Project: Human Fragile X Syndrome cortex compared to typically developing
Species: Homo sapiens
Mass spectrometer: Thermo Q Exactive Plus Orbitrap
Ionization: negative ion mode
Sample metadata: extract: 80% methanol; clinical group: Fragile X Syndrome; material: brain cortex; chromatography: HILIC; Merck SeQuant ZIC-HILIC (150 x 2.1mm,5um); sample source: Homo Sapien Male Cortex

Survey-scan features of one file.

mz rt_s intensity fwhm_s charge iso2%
96.968 549 2.5e5 6 - -
83.024 549 9.8e4 11 - -
394.134 549 7.2e4 9 1 -
427.026 549 6.8e4 24 - -
108.019 549 6.4e4 61 - -
620.138 549 4.6e4 14 - -
261.097 549 4.3e4 16 - -
169.985 549 4.0e4 10 - -
139.050 549 3.7e4 4 - -
110.035 549 3.5e4 10 - -
230.022 549 3.4e4 14 - -
100.039 549 3.4e4 23 - -
172.010 551 8.7e4 16 - -
205.960 551 7.3e4 17 - -
290.034 551 7.2e4 19 - -
322.045 551 6.7e4 21 - -
174.055 551 4.6e4 10 - -
142.050 551 4.6e4 16 - -
309.032 551 4.2e4 9 - -
488.104 551 3.8e4 23 1 -
320.988 551 3.7e4 16 - -
100.984 551 3.6e4 29 - -
287.050 552 3.2e5 10 1 -
298.070 552 7.7e4 24 1 -
429.058 552 6.0e4 21 - -
287.038 552 5.7e4 10 1 27
608.080 552 4.2e4 20 - -
331.126 552 4.1e4 24 - -
614.144 552 3.6e4 23 1 -
148.043 552 3.4e4 26 - -
309.019 552 3.4e4 9 - -
308.099 552 3.0e4 21 - -
261.038 553 2.9e5 23 - -
248.097 553 7.4e4 21 - -
474.147 553 3.0e4 14 - -
154.011 554 2.9e5 14 - -
190.017 554 9.6e4 25 - -
302.534 554 7.5e4 18 - -
122.024 554 4.9e4 19 - -
215.067 554 4.8e4 16 - -
194.004 554 4.3e4 10 - -
187.987 554 3.9e4 9 - -
323.048 554 3.8e4 14 - -
428.057 554 4.2e4 12 - -
230.114 555 3.0e5 16 1 -
96.968 555 2.8e5 4 - -
613.141 555 1.6e5 20 - -
323.028 555 6.2e4 19 1 -
328.981 555 6.2e4 15 - -
628.057 555 5.4e4 19 - -
131.034 555 5.1e4 25 - -
618.086 555 4.1e4 21 - -
268.086 555 3.5e4 16 - -
140.071 555 3.3e4 26 - -
144.066 555 3.1e4 7 - -
162.040 555 2.9e4 17 - -
115.075 557 2.4e5 9 - -
251.052 557 2.1e5 29 - -
296.038 557 2.0e5 21 1 -
243.098 557 7.8e4 19 1 -
118.050 557 4.0e4 23 - -
110.999 557 3.8e4 61 - -
84.008 557 3.5e4 9 - -
361.137 557 3.2e4 24 - -
99.007 558 2.1e5 25 - -
185.056 558 7.0e4 30 - -
295.020 558 4.2e4 10 - -
166.014 558 3.7e4 17 - -
82.040 558 3.6e4 19 - -
155.107 558 3.2e4 6 - -
280.104 558 4.8e4 16 - -
295.031 558 3.7e4 10 - -
121.028 560 2.8e5 10 - -
118.021 560 1.9e5 20 - -
251.004 560 9.7e4 12 - -
130.022 560 5.6e4 22 - -
89.026 560 4.8e4 13 - -
123.901 560 4.3e4 58 - -
101.023 561 2.3e5 22 - -
111.008 561 8.0e4 16 - -
198.954 561 6.0e4 23 - -
258.921 561 3.4e4 16 - -
172.957 562 3.0e5 15 - -
154.946 562 1.7e5 15 - -
103.039 562 1.3e5 195 - -
74.992 562 1.0e5 31 - -
232.925 562 5.9e4 10 - -
119.022 562 5.1e4 20 - -
86.023 562 4.7e4 32 - -
301.163 562 3.1e4 23 - -
85.028 564 1.5e5 32 - -
148.032 564 1.4e5 20 - -
171.040 564 8.0e4 19 - -
172.024 564 6.5e4 17 - -
173.957 564 3.4e4 15 - -
260.999 564 2.9e4 12 - -
260.089 565 2.5e5 15 1 -
217.989 565 1.3e5 12 - -
229.083 565 1.2e5 14 1 -
173.008 565 1.2e5 19 - -
273.157 565 7.5e4 20 - -
190.035 565 6.9e4 16 - -
295.967 565 6.4e4 9 - -
340.998 565 4.0e4 8 - -
303.013 566 1.2e5 9 1 -
275.125 566 9.5e4 12 - -
242.078 566 6.3e4 19 1 -
381.091 566 5.8e4 13 - -
233.041 567 2.7e5 19 1 -
111.008 567 1.5e5 12 - -
290.100 567 1.3e5 13 1 -
281.031 567 1.2e5 12 - -
145.013 567 1.2e5 25 - -
96.976 567 1.1e5 33 - -
161.993 567 5.8e4 17 - -
497.102 567 4.0e4 23 - -
221.012 567 3.9e4 15 - -
372.971 567 3.3e4 8 - -
141.066 567 3.1e4 6 - -
254.054 567 3.0e4 10 - -
143.009 567 2.9e4 10 - -
268.050 567 3.6e4 14 - -
120.011 568 8.2e4 22 - -
252.924 568 7.3e4 9 - -
83.012 568 4.5e4 45 - -
400.990 568 4.5e4 8 - -
137.060 568 4.4e4 46 - -
260.136 568 4.0e4 18 - -
384.967 568 3.9e4 8 - -
201.113 568 3.0e4 19 - -
259.959 568 2.9e4 9 - -
297.956 569 1.1e5 7 - -
270.968 569 4.6e4 10 - -
259.971 570 1.8e5 11 - -
219.062 570 1.5e5 25 - -
269.091 570 9.9e4 19 - -
306.989 570 6.3e4 8 - -
312.891 570 5.9e4 7 - -
360.142 570 4.9e4 10 - -
396.115 570 4.2e4 18 - -
325.078 570 4.2e4 16 - -
294.881 570 3.0e4 6 - -
234.913 570 1.5e5 7 - -
379.930 570 3.6e4 9 - -
399.046 570 3.1e4 8 - -
232.130 571 1.3e5 19 1 -
421.039 571 1.1e5 8 1 -
347.040 571 1.1e5 19 1 -
199.001 571 1.0e5 15 - -
83.024 571 9.7e4 9 - -
231.027 571 5.7e4 13 - -
136.051 571 5.4e4 7 - -
241.012 571 5.3e4 19 - -
279.945 571 5.0e4 9 - -
386.956 571 3.9e4 8 - -
82.040 571 3.4e4 6 - -
314.880 571 1.1e5 12 - -
459.032 571 8.6e4 8 1 -
399.904 571 4.0e4 10 - -
429.023 571 4.0e4 7 - -
264.066 571 3.1e4 16 - -
107.035 573 2.1e5 6 - -
109.039 573 1.3e5 9 - -
132.056 573 1.3e5 6 - -
357.948 573 9.9e4 12 - -
377.922 573 8.6e4 9 - -
330.953 573 7.7e4 7 - -
489.042 573 7.0e4 10 1 -
201.051 573 6.8e4 22 - -
120.056 573 6.4e4 7 - -
148.051 573 6.0e4 6 - -
192.022 573 5.8e4 16 - -
163.061 573 5.5e4 33 - -
455.912 573 5.4e4 14 - -
112.984 573 5.1e4 58 - -
91.029 573 5.0e4 9 - -
92.024 573 4.9e4 7 - -
134.035 573 4.9e4 6 - -
138.979 573 4.6e4 19 - -
123.055 573 4.2e4 7 - -
130.040 573 4.2e4 12 - -
150.066 573 3.8e4 7 - -
439.050 573 3.8e4 8 - -
81.044 573 3.6e4 41 - -
147.067 573 3.3e4 7 - -
124.039 573 3.2e4 38 - -
115.075 574 2.5e5 13 - -
209.030 574 2.0e5 19 - -
202.119 574 8.4e4 22 - -
96.964 574 7.6e4 12 - -
288.997 574 6.9e4 20 - -
307.007 574 6.0e4 11 - -
157.051 574 4.0e4 6 - -
480.113 574 3.3e4 15 - -
445.018 574 3.0e4 10 - -
155.107 574 2.9e4 25 - -
245.114 574 8.0e4 20 - -
479.870 574 4.9e4 13 - -
335.966 574 3.4e4 13 - -
219.978 576 8.3e4 20 - -
